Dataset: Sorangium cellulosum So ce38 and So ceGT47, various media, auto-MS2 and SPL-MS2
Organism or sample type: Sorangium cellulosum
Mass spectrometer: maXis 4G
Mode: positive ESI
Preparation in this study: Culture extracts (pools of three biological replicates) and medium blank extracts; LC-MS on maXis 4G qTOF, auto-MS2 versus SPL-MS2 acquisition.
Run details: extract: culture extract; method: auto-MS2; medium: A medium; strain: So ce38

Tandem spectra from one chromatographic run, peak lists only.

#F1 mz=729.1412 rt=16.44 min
strong (>30%): 304.2990 362.3037 570.5220 586.5174 588.5329 589.5361
medium (5-30%): 285.2569 292.2633 302.2848 344.2951 552.5110 559.5068 568.5061 569.5107 571.5256 587.5212 590.5419 711.5411

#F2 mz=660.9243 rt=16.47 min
strong (>30%): 279.2672 395.2545 617.4880 618.4910
medium (5-30%): 173.0198 179.1806 180.0410 261.2564 262.2612 263.2708 280.2709 281.2822 297.2783 377.2457 396.2558 519.5094 521.4891 619.4968

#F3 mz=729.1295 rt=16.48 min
strong (>30%): 568.5063 570.5217 586.5166 588.5326 589.5357
medium (5-30%): 285.2571 292.2618 302.2829 304.2996 362.3046 363.3083 552.5106 559.5049 569.5114 571.5266 587.5211 590.5401 591.4965

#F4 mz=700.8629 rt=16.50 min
strong (>30%): 559.5070 560.5095
medium (5-30%): 306.2790 395.2553 554.4960 561.5131 572.5038 660.5319 661.5305 688.5352
weak (<5%): 261.2567 279.2706 321.2896

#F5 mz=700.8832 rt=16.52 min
strong (>30%): 559.5074 560.5089
medium (5-30%): 262.2559 306.2789 536.4827 554.4924 561.5128 572.5043 573.5062 574.5174 660.5264 661.5320
weak (<5%): 279.2653

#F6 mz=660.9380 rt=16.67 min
strong (>30%): 279.2683 395.2552 617.4890 618.4907
medium (5-30%): 173.0209 179.1792 235.2405 261.2582 263.2723 280.2729 281.2809 297.2773 377.2429 396.2576 520.5102 521.4911 619.4992 636.5283

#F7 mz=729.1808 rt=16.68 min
strong (>30%): 570.5214 586.5173 588.5331 589.5365
medium (5-30%): 285.2574 292.2620 302.2833 304.2992 362.3054 550.4973 552.5114 553.5168 559.5052 568.5044 569.5096 571.5259 587.5200 590.5390

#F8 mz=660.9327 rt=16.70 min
strong (>30%): 279.2675 395.2546 617.4895 618.4910
medium (5-30%): 155.0119 173.0215 221.2264 261.2582 263.2740 280.2701 281.2836 297.2788 339.2885 377.2427 396.2590 521.4904 619.4952
weak (<5%): 180.0424

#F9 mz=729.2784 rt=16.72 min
strong (>30%): 570.5223 586.5175 588.5332 589.5355
medium (5-30%): 266.2470 285.2571 302.2839 304.2989 344.2942 362.3041 552.5125 553.5114 559.5049 568.5063 569.5106 571.5259 587.5212 590.5456

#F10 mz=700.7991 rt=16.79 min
strong (>30%): 559.5076
medium (5-30%): 306.2778 554.4958 560.5089 561.5105 572.5043 573.5015
weak (<5%): 261.2562 279.2683 535.5071 555.4956

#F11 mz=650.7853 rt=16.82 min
strong (>30%): 509.4915 510.4934
medium (5-30%): 268.2636 511.5000
weak (<5%): 313.1681

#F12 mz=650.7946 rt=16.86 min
strong (>30%): 509.4903 510.4950
medium (5-30%): 268.2627 511.4991
weak (<5%): 173.0128 269.2665 313.1656 383.2532

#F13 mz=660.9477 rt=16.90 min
strong (>30%): 279.2685 395.2531 617.4888 618.4949
medium (5-30%): 173.0207 180.0415 221.2264 261.2578 263.2733 280.2697 281.2818 282.2849 297.2769 377.2440 396.2570 521.4910 619.4965 650.5165

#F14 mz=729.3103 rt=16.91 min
strong (>30%): 570.5217 586.5184 588.5328 589.5350
medium (5-30%): 285.2570 292.2621 302.2830 304.2994 362.3041 363.3069 552.5115 559.5050 560.5089 568.5059 569.5078 571.5278 587.5197 590.5433

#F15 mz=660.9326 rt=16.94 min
strong (>30%): 279.2678 395.2547 617.4896 618.4927
medium (5-30%): 173.0212 180.0426 221.2247 261.2573 263.2718 280.2713 281.2824 297.2780 519.5094 520.5148 521.4892 619.4976 650.5131 657.4540

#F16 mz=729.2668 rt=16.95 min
strong (>30%): 570.5220 586.5178 588.5323 589.5369
medium (5-30%): 266.2475 285.2568 292.2637 302.2849 304.2997 305.3029 362.3049 550.4977 552.5123 559.5062 568.5066 571.5262 587.5213 590.5386

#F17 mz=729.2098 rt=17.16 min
strong (>30%): 304.2997 570.5225 586.5166 588.5323 589.5367
medium (5-30%): 285.2567 292.2624 305.3035 344.2923 362.3048 552.5126 553.5139 559.5059 561.5242 568.5063 569.5106 571.5265 587.5227

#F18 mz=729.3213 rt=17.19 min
strong (>30%): 362.3039 570.5223 586.5172 588.5324 589.5365
medium (5-30%): 285.2570 287.2718 304.2991 344.2958 363.3076 552.5104 559.5043 561.5222 568.5051 569.5106 571.5258 587.5206 590.5393

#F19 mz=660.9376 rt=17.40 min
strong (>30%): 279.2674 395.2552 617.4886 618.4902
medium (5-30%): 173.0212 180.0415 235.2405 261.2570 263.2739 280.2719 281.2848 297.2786 341.3052 396.2589 519.5129 521.4938 619.4960 636.5266

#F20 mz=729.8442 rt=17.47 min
strong (>30%): 570.5242 588.5326 589.5362
medium (5-30%): 285.2581 292.2614 302.2858 304.2988 362.3033 552.5114 553.5149 559.5040 561.5237 568.5074 571.5255 586.5181 587.5225 590.5449 660.5355

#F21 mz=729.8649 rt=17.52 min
strong (>30%): 570.5226 588.5319 589.5366
medium (5-30%): 285.2563 304.2988 305.3029 344.2939 362.3062 363.3065 552.5110 559.5062 561.5204 568.5054 571.5258 586.5156 587.5205 590.5416 686.5466

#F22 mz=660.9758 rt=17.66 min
strong (>30%): 279.2686 395.2539 617.4891 618.4908
medium (5-30%): 173.0208 179.1819 221.2282 223.2420 261.2582 263.2716 280.2726 281.2829 299.2940 377.2451 396.2567 519.5142 619.4971 650.5061

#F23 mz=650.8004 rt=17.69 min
strong (>30%): 509.4908 510.4942
medium (5-30%): 268.2619 511.4936
weak (<5%): 211.2392

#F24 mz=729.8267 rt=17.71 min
strong (>30%): 570.5228 588.5336 589.5364
medium (5-30%): 266.2484 285.2576 287.2714 292.2650 304.2993 362.3041 552.5104 553.5146 559.5068 561.5228 568.5078 571.5266 586.5187 587.5206 711.5426

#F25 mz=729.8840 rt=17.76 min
strong (>30%): 570.5233 588.5330 589.5362
medium (5-30%): 266.2473 285.2570 292.2634 304.2996 362.3042 552.5109 561.5215 568.5084 571.5266 586.5176 587.5187 590.5414 650.4911 668.4995 711.5419

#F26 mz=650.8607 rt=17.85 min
strong (>30%): 509.4913 510.4940
medium (5-30%): 511.4976
weak (<5%): 383.2587 395.2534

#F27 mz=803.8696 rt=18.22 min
strong (>30%): 413.2652
medium (5-30%): 301.1411 414.2685
weak (<5%): 302.1436 415.2710

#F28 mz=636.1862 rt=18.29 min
strong (>30%): 269.2836 285.2800 593.4872
medium (5-30%): 255.2688 270.2865 495.5132 579.4809 580.4817

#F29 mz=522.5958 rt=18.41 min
strong (>30%): 522.5955
weak (<5%): 298.3480

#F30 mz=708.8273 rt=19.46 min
strong (>30%): 495.2645 551.3276 607.3903 608.3910 663.4525 664.4551
medium (5-30%): 262.2528 439.2035 496.2680 497.2737 552.3301 553.3322 570.4856 609.3962 636.5331 637.5298 665.4572 680.4818

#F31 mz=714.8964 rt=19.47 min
strong (>30%): 262.2527 263.2560 516.4771 534.4856
medium (5-30%): 250.2532 272.2577 280.2626 282.2791 339.2872 504.4764 517.4802 518.4933 519.4983 535.4899 574.5528 576.5012 696.5394 697.5485

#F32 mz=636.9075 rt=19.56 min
strong (>30%): 269.2837 285.2795 337.2723 593.4893
medium (5-30%): 211.2430 241.2533 270.2871 286.2822 338.2784 365.2443 367.2492 383.2550 384.2597 495.5137 496.5149 594.4921 595.4945 599.5034

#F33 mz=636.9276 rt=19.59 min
strong (>30%): 269.2839 593.4880
medium (5-30%): 241.2533 267.2690 270.2873 285.2783 286.2817 337.2730 338.2777 365.2439 383.2537 384.2610 495.5120 496.5150 594.4935 599.5028
weak (<5%): 180.0425 211.2424

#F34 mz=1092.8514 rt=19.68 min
strong (>30%): 309.2784 1092.8516
medium (5-30%): 310.2829 353.3047 573.5223
weak (<5%): 335.2916 441.3527

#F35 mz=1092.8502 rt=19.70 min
strong (>30%): 309.2784 1092.8512
medium (5-30%): 310.2817 561.5237 573.5188 622.5175 636.5298 875.1296
weak (<5%): 291.2664 353.3018 637.5363 796.7313 874.4262 913.8647 918.7408 933.6732 955.9039 990.7136

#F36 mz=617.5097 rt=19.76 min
strong (>30%): 615.4918 617.5092
medium (5-30%): 549.4825

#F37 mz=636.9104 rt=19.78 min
strong (>30%): 269.2838 270.2871 285.2790 593.4891
medium (5-30%): 173.0217 180.0430 241.2541 365.2426 383.2548 495.5131 496.5176 497.5201 594.4930 595.4910
weak (<5%): 211.2410 271.2908 286.2832 384.2595

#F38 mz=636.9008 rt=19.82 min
strong (>30%): 269.2840 593.4891
medium (5-30%): 155.0124 211.2431 227.2380 241.2545 270.2873 285.2793 365.2440 383.2537 384.2573 495.5116 594.4916 595.4971 605.4751
weak (<5%): 173.0210 286.2835 496.5132

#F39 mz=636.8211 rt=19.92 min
strong (>30%): 269.2841 593.4891
medium (5-30%): 180.0444 211.2411 241.2519 270.2869 285.2779 286.2841 365.2448 383.2543 384.2563 495.5104 496.5186 594.4917 595.4942
weak (<5%): 573.4905 634.5091

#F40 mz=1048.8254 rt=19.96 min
strong (>30%): 309.2788 310.2814 1048.8247
medium (5-30%): 353.3039 441.3559 636.5317 637.5323 794.0673
weak (<5%): 263.2408 673.4941 769.5448 775.5685 782.7238 855.6047 890.3030 926.0671 937.1606 958.6440

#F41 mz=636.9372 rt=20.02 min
strong (>30%): 269.2839 285.2784 593.4884
medium (5-30%): 211.2427 241.2523 270.2876 286.2811 365.2445 383.2546 408.2876 495.5105 594.4910 595.4948
weak (<5%): 173.0187 271.2905 493.4608 496.5169

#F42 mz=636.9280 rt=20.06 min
strong (>30%): 269.2838 593.4891
medium (5-30%): 211.2431 241.2541 267.2678 270.2873 285.2787 365.2467 383.2561 493.4572 495.5096 594.4940 595.4973
weak (<5%): 384.2596 523.4688

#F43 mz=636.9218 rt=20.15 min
strong (>30%): 269.2835 285.2786 593.4877
medium (5-30%): 241.2507 270.2859 271.2904 286.2837 383.2543 384.2569 493.4582 494.4625 495.5129 496.5153 594.4907 595.4883

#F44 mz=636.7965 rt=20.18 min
strong (>30%): 269.2838 285.2774 593.4899
medium (5-30%): 155.0105 211.2415 241.2556 270.2880 286.2818 337.2747 365.2433 383.2549 384.2600 493.4634 495.5102 594.4923 595.4962
weak (<5%): 299.2949

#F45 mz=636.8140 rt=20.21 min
strong (>30%): 269.2837 593.4901 594.4924
medium (5-30%): 173.0205 241.2516 242.2588 270.2869 285.2795 286.2838 365.2454 383.2561 384.2587 493.4639 494.4633 495.5139 496.5121 595.4976

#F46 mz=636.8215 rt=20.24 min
strong (>30%): 269.2843 285.2779 593.4905 594.4930
medium (5-30%): 211.2443 270.2873 286.2816 365.2438 383.2539 495.5118 620.5961 622.5189
weak (<5%): 173.0183

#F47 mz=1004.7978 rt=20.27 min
strong (>30%): 309.2784 1004.7952
medium (5-30%): 310.2826 615.4965
weak (<5%): 311.2845 335.2936 1000.7022 1001.7267 1002.7184

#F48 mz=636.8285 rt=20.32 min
strong (>30%): 269.2836 270.2869 285.2781 593.4867
medium (5-30%): 211.2419 212.2455 242.2562 277.2166 286.2846 365.2442 383.2554 495.5136 594.4919 595.4991 632.5037

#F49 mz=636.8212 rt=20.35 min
strong (>30%): 269.2842 285.2787 593.4883
medium (5-30%): 211.2433 241.2515 270.2888 286.2798 365.2443 383.2553 495.5179 594.4908 595.4952
weak (<5%): 339.2882

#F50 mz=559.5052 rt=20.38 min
strong (>30%): 559.5043
medium (5-30%): 299.2584 523.4673
weak (<5%): 304.2993

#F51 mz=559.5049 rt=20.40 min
strong (>30%): 559.5043
medium (5-30%): 299.2577 523.4706
